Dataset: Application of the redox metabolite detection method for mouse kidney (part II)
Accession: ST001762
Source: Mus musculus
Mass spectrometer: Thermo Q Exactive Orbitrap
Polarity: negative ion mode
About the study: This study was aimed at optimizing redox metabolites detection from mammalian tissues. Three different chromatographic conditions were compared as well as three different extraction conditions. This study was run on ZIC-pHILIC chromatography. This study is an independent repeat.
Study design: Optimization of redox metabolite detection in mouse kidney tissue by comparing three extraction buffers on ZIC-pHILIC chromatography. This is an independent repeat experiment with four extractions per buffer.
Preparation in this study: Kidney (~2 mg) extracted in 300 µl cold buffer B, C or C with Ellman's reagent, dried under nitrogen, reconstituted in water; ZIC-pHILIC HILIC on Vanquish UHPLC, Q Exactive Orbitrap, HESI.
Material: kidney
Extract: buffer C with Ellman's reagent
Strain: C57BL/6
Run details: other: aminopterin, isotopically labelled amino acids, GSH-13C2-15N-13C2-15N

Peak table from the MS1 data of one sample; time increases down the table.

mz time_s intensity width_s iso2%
435.252 128 9.1e5 17 -
244.155 128 3.7e5 7 -
150.056 128 2.1e5 9 -
461.332 128 1.7e5 13 -
578.310 128 1.5e5 16 -
166.040 128 1.5e5 10 -
229.959 128 1.3e5 12 -
212.012 128 1.3e5 6 -
838.566 128 1.0e5 15 -
215.165 128 1.0e5 10 -
587.366 128 1.0e5 15 -
224.129 128 9.3e4 9 -
461.267 128 7.8e4 12 -
243.992 130 7.3e5 8 -
494.325 130 3.9e5 15 -
183.103 130 3.4e5 12 -
155.108 130 3.4e5 15 -
343.192 130 2.6e5 11 -
395.257 130 2.1e5 15 -
540.330 130 2.0e5 15 -
398.328 130 1.9e5 7 -
212.129 130 1.8e5 7 -
235.121 130 1.6e5 22 -
210.114 130 1.3e5 9 -
196.025 130 1.3e5 9 -
438.299 130 1.1e5 12 -
407.221 130 1.1e5 10 -
290.143 130 9.7e4 7 -
571.346 130 9.5e4 15 -
485.331 130 9.3e4 9 -
226.181 130 9.1e4 19 -
250.064 130 8.4e4 6 -
207.139 130 8.2e4 10 -
639.398 131 1.0e5 12 -
458.313 131 1.0e5 10 -
301.157 131 4.9e5 11 -
554.311 131 3.9e5 14 -
431.218 131 2.2e5 13 -
879.600 131 1.4e5 9 -
464.278 131 1.1e5 11 -
180.019 131 1.0e5 13 -
290.117 131 1.0e5 10 -
387.203 131 9.1e4 9 -
233.075 131 8.4e4 12 -
227.071 131 8.2e4 20 -
198.114 133 5.3e5 9 -
141.092 133 2.3e5 13 -
412.117 133 2.1e5 9 -
434.239 133 2.0e5 16 -
790.543 133 1.5e5 12 -
432.297 133 1.4e5 10 -
468.250 133 1.1e5 6 -
528.294 133 8.6e4 10 -
149.097 133 8.2e4 12 -
569.366 133 7.8e4 10 -
144.111 134 2.9e5 19 -
302.060 134 2.1e5 7 -
86.000 134 2.1e5 23 -
214.018 134 1.6e5 6 -
274.919 134 1.2e5 10 -
768.551 134 1.2e5 10 -
373.151 134 1.1e5 7 -
303.138 134 9.9e4 8 -
197.996 136 2.3e5 9 -
242.176 136 2.3e5 8 -
393.981 136 1.6e5 9 -
136.040 136 1.5e5 10 -
320.150 136 1.4e5 7 -
229.144 136 1.3e5 12 -
865.508 136 1.1e5 7 -
239.048 136 1.1e5 9 -
227.129 136 1.0e5 6 -
125.900 136 9.4e4 13 -
199.993 136 9.1e4 6 -
116.928 136 9.0e4 6 -
789.531 136 8.8e4 10 -
207.058 136 8.2e4 6 -
346.050 137 7.7e5 9 7
277.156 137 2.9e5 9 -
321.985 137 2.3e5 11 -
305.161 137 5.1e5 7 -
795.563 137 4.9e5 66 -
166.009 137 2.8e5 7 -
196.007 137 2.5e5 9 -
256.155 137 2.1e5 10 -
187.007 137 1.9e5 7 -
268.028 137 1.9e5 8 -
341.281 137 1.9e5 12 -
361.202 137 1.6e5 9 -
224.039 137 1.6e5 7 -
239.997 137 1.5e5 5 -
122.991 137 1.3e5 9 -
182.009 137 1.3e5 10 -
103.999 137 1.2e5 22 -
200.174 137 1.1e5 12 -
243.974 137 1.1e5 9 -
276.127 137 1.1e5 6 -
313.058 137 1.0e5 9 -
359.187 137 9.9e4 7 -
398.102 138 7.1e5 9 33
240.124 138 1.0e5 9 -
186.113 139 7.5e5 10 -
295.898 139 2.4e5 7 -
208.007 139 2.1e5 9 -
159.103 139 1.8e5 16 -
345.207 139 1.6e5 14 -
132.929 139 1.5e5 29 -
199.134 139 1.1e5 10 -
514.284 139 1.0e5 9 -
243.171 140 3.5e5 9 -
312.055 140 5.9e5 9 -
249.070 140 1.9e5 8 -
291.124 140 1.4e5 7 -
254.140 140 1.4e5 13 -
155.992 140 1.3e5 12 -
321.095 140 7.9e4 6 -
221.037 141 6.2e5 12 24
268.155 141 2.6e5 7 -
113.097 141 2.0e5 7 -
872.602 141 1.2e5 12 -
333.003 141 1.2e5 8 -
169.098 141 1.1e5 6 -
123.999 141 1.0e5 10 -
252.043 141 1.0e5 7 -
390.171 141 1.0e5 9 -
107.934 141 9.5e4 9 -
291.920 141 9.3e4 6 -
216.124 143 5.8e5 7 -
145.077 143 4.3e5 12 -
360.239 143 1.9e5 7 -
116.934 143 1.6e5 26 -
165.997 143 1.3e5 6 -
128.035 143 1.2e5 6 -
311.080 143 1.1e5 6 -
224.083 143 1.0e5 4 -
263.140 143 9.4e4 7 -
123.082 143 9.1e4 6 -
239.129 143 8.2e4 12 -
223.134 143 7.8e4 6 -
142.070 144 7.4e5 9 -
207.012 144 6.2e5 7 -
251.086 144 6.1e5 6 -
186.059 144 5.1e5 6 -
179.000 144 4.1e5 9 -
149.000 144 2.5e5 6 -
185.969 144 2.5e5 10 -
277.029 144 2.2e5 6 -
137.941 144 2.1e5 31 -
88.004 144 1.7e5 28 -
229.145 144 1.2e5 4 -
345.119 144 1.1e5 6 -
261.128 144 9.0e4 6 -
398.138 144 8.8e4 3 -
332.165 146 8.3e4 7 -
228.124 146 7.1e5 5 -
525.161 146 6.9e5 6 15
235.492 146 6.7e5 6 -
255.160 146 6.4e5 5 -
178.984 146 5.1e5 10 -
537.664 146 3.6e5 4 -
148.988 146 3.3e5 4 -
301.158 146 3.2e5 5 -
474.101 146 2.7e5 5 -
197.012 146 2.6e5 7 -
154.087 146 2.4e5 9 -
182.046 146 2.3e5 6 -
78.011 146 2.3e5 9 -
244.497 146 2.2e5 7 -
179.065 146 2.0e5 9 -
391.604 146 1.9e5 4 -
617.477 146 1.7e5 10 -
433.209 146 1.7e5 7 -
133.087 146 1.6e5 32 -
480.975 146 1.5e5 6 -
336.996 146 1.5e5 6 -
394.993 146 1.4e5 4 -
122.025 146 1.4e5 7 -
560.992 146 1.2e5 6 -
635.162 146 1.2e5 6 -
342.988 146 1.1e5 6 -
199.098 146 1.1e5 12 -
372.546 146 1.0e5 6 -
292.192 146 9.7e4 6 -
512.152 146 8.6e4 4 -
440.110 146 8.3e4 6 -
315.011 146 8.1e4 6 -
334.051 146 8.1e4 7 -
381.001 147 1.1e6 6 3
344.537 147 2.7e5 7 -
514.673 147 2.6e5 7 -
423.965 147 2.3e5 5 -
378.242 147 1.9e5 8 -
537.160 147 1.8e5 6 -
234.697 147 1.8e5 6 -
382.551 147 1.5e5 10 -
415.198 147 1.3e5 6 -
314.252 147 1.0e5 6 -
499.649 147 1.0e5 6 -
171.103 147 9.7e5 7 -
525.665 147 9.4e5 6 -
161.036 147 7.9e5 9 -
242.140 147 7.5e5 4 -
501.665 147 7.3e5 4 -
141.983 147 7.2e5 7 -
229.156 147 7.0e5 6 -
152.989 147 6.9e5 21 -
237.052 147 6.3e5 6 -
513.665 147 6.1e5 5 -
206.082 147 5.9e5 7 -
193.035 147 5.6e5 6 -
236.092 147 5.1e5 4 -
351.003 147 5.0e5 6 -
149.061 147 4.2e5 6 -
399.086 147 4.0e5 4 35
500.657 147 3.6e5 4 -
214.108 147 3.3e5 7 -
329.668 147 3.0e5 3 -
129.056 147 3.0e5 28 -
157.087 147 2.9e5 12 -
401.219 147 2.8e5 6 -
419.617 147 2.7e5 4 -
80.965 147 2.6e5 59 -
314.106 147 2.6e5 3 -
381.543 147 2.5e5 6 -
213.497 147 2.4e5 7 -
184.098 147 2.4e5 7 -
322.778 147 2.2e5 6 -
461.041 147 2.1e5 3 -
315.023 147 1.9e5 3 -
143.980 147 1.9e5 6 -
524.656 147 1.9e5 6 -
512.656 147 1.8e5 4 -
322.106 147 1.8e5 4 -
536.652 147 1.7e5 4 -
162.993 147 1.6e5 4 -
381.048 147 1.5e5 4 -
227.165 147 1.5e5 7 -
150.999 147 1.5e5 15 -
788.528 147 1.5e5 21 -
387.203 147 1.4e5 6 -
436.079 147 1.3e5 4 -
258.008 147 1.3e5 4 -
313.435 147 1.3e5 4 -
442.091 147 1.3e5 4 -
127.076 147 1.2e5 10 -
257.487 147 1.2e5 4 -
187.134 147 1.2e5 21 -
243.160 147 1.2e5 4 -
638.088 147 1.1e5 4 -
329.618 147 1.1e5 4 -
162.023 147 1.1e5 12 -
389.218 147 1.1e5 4 -
500.151 147 1.1e5 4 -
277.145 147 1.1e5 4 -
347.223 147 9.5e4 4 -
444.089 147 9.2e4 4 -
300.193 147 9.1e4 4 -
415.234 147 9.1e4 9 -
262.974 147 9.0e4 4 -
271.155 147 8.9e4 10 -
273.171 147 8.8e4 4 -
366.998 147 8.5e4 4 -
312.236 147 8.3e4 4 -
392.102 148 5.4e5 5 -
170.082 149 1.1e6 6 -
127.113 149 6.4e5 6 -
165.067 149 6.3e5 6 -
202.109 149 5.0e5 7 -
168.012 149 4.9e5 6 -
121.041 149 4.5e5 6 -
283.049 149 4.4e5 7 29
513.161 149 4.0e5 6 -
385.035 149 3.5e5 6 -
487.649 149 2.5e5 3 -
220.493 149 1.7e5 6 -
404.761 149 1.5e5 4 -
269.176 149 1.4e5 4 -
312.996 149 1.3e5 9 -
486.641 149 1.3e5 7 -
209.990 149 1.3e5 9 -
646.988 149 1.2e5 16 -
303.419 149 1.2e5 5 -
241.144 149 1.1e5 11 -
384.596 149 1.1e5 6 -
501.159 149 1.0e5 6 -
134.047 149 9.7e4 6 -
485.633 149 9.3e4 6 -
295.130 149 9.0e4 13 -
225.113 149 8.2e4 6 -
366.546 149 8.0e4 4 -
264.043 149 7.9e4 4 -
276.667 150 2.1e5 7 -
233.095 150 8.8e4 6 -
377.588 150 1.9e5 7 -
553.338 150 1.1e5 9 -
155.000 150 7.8e4 7 -
276.165 152 5.3e5 9 -
137.024 152 1.6e5 16 -
135.045 152 9.7e4 7 -
94.993 152 9.5e4 6 -
238.128 152 9.3e4 4 -
96.985 152 8.7e4 7 -
244.985 152 8.0e4 7 -
869.578 153 1.4e5 21 -
845.580 153 1.2e5 12 -
536.650 153 9.6e4 4 -
224.022 154 1.6e5 19 -
148.988 155 3.3e5 16 -
84.009 155 2.7e5 40 -
337.991 155 2.1e5 12 -
796.566 155 1.6e5 37 -
383.987 155 1.2e5 9 -
143.071 155 1.1e5 21 -
121.997 155 9.9e4 7 -
306.019 155 9.2e4 13 -
426.955 155 8.1e4 12 -
160.949 155 8.0e4 6 -
182.987 156 8.8e5 15 -
183.995 156 2.5e5 13 -
413.942 156 2.1e5 16 -
171.012 156 1.7e5 12 -
219.096 156 1.3e5 13 -
185.003 156 1.2e5 9 -
257.151 156 1.1e5 15 -
446.016 156 1.0e5 10 -
307.081 156 9.7e4 4 -
763.516 156 8.2e4 6 -
173.118 158 4.9e5 22 -
290.990 158 4.1e5 13 -
605.971 158 1.9e5 10 -
321.156 158 1.6e5 10 -
163.062 158 1.1e5 6 -
125.900 158 8.2e4 6 -
151.040 159 3.4e5 75 -
172.142 159 1.4e5 18 -
123.999 159 1.1e5 9 -
222.971 159 8.3e4 4 -
227.140 159 7.7e4 4 -
178.984 161 4.8e5 12 -
138.986 161 1.6e5 26 -
255.364 161 1.5e5 5 -
250.145 161 1.3e5 7 -
384.980 161 1.1e5 9 -
210.023 162 3.6e5 15 -
144.111 162 2.2e5 19 -
254.013 162 2.0e5 12 -
121.998 162 1.6e5 7 -
505.997 162 1.3e5 9 -
238.018 162 1.2e5 11 -
225.981 162 1.1e5 3 -
223.134 162 9.7e4 7 -
192.067 163 7.9e5 21 -
181.991 163 3.5e5 62 -
116.960 163 2.6e5 88 -
282.008 163 2.2e5 13 -
169.087 163 1.6e5 22 -
87.009 163 1.2e5 43 -
792.545 163 1.0e5 9 -
102.056 163 8.7e4 15 -
235.492 163 8.1e4 6 -
221.155 163 7.9e4 4 -
277.129 165 3.0e5 22 -
177.092 165 2.8e5 89 -
179.003 165 2.5e5 9 -
238.045 165 2.2e5 16 -
224.986 165 1.7e5 9 -
173.002 165 1.4e5 15 -
183.102 165 1.2e5 7 -
185.155 165 1.0e5 9 -
222.970 165 1.0e5 4 -
305.248 165 9.7e4 4 -
328.236 165 9.4e4 9 -
229.029 165 8.7e4 4 -
283.256 165 8.6e4 4 -
261.937 166 1.1e6 13 -
131.071 166 7.0e5 19 -
337.980 166 2.4e5 12 -
382.550 166 1.2e5 9 -
193.070 166 1.2e5 13 -
526.167 166 9.5e4 6 -
431.113 166 9.0e4 9 -
500.657 166 8.9e4 4 -
297.244 166 8.6e4 6 -
227.140 166 8.1e4 15 -
307.081 166 8.0e4 4 -
105.020 166 8.0e4 15 -
236.048 168 5.7e5 23 -
96.977 168 3.0e5 19 -
103.999 168 1.3e5 38 -
220.065 168 1.3e5 13 -
871.595 168 1.1e5 10 -
285.977 168 8.5e4 10 -
178.984 169 4.9e5 19 -
148.988 169 3.8e5 9 -
121.983 169 2.4e5 57 -
172.958 169 1.8e5 54 -
71.014 169 1.0e5 16 -
221.155 169 9.1e4 4 -
293.151 169 8.8e4 7 -
172.106 169 8.7e4 15 -
